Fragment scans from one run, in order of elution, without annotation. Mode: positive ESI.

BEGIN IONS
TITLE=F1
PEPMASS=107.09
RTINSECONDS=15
105.045 42
105.070 100
END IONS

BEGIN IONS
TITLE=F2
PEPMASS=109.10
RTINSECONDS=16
107.049 2
107.086 2
109.101 100
END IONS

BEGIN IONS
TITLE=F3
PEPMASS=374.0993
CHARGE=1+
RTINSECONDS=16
270.976 5
271.977 9
285.009 7
286.009 39
287.007 60
288.007 100
302.057 5
306.020 5
358.067 20
END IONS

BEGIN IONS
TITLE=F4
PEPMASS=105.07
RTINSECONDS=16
103.055 17
105.070 100
END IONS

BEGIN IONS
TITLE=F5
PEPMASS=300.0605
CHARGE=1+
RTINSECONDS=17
128.933 3
282.050 4
284.026 4
286.026 13
300.062 100
END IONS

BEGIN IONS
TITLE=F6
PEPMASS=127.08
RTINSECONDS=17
107.086 2
109.028 3
109.065 28
109.101 100
END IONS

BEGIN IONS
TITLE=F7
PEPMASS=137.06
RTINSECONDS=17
105.034 9
109.065 89
109.101 54
119.049 17
137.060 100
END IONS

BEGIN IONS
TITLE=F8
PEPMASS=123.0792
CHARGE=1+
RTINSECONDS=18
105.034 32
105.045 6
123.080 100
END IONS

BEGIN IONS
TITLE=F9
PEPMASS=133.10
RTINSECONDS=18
103.055 3
105.070 100
115.054 3
131.085 8
133.101 77
END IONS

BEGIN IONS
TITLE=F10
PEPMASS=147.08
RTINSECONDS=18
105.070 71
119.049 4
119.086 67
129.070 20
136.845 4
147.080 100
END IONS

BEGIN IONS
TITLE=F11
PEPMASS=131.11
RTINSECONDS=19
103.055 100
103.076 50
131.107 30
END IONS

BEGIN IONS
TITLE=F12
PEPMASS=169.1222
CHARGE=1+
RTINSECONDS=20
105.070 5
107.086 100
109.065 5
109.101 20
111.081 2
111.117 1
113.060 1
123.080 2
123.117 23
127.039 2
127.075 1
133.101 8
141.055 4
151.040 1
151.075 2
151.112 43
151.147 3
169.122 14
END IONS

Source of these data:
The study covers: Homo sapiens, Felis catus
Mass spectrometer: qExactive
Sample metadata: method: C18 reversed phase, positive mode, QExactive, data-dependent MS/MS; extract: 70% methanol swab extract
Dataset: Fermentation Festival Samples GNPS
Tags: Fermentation
MassIVE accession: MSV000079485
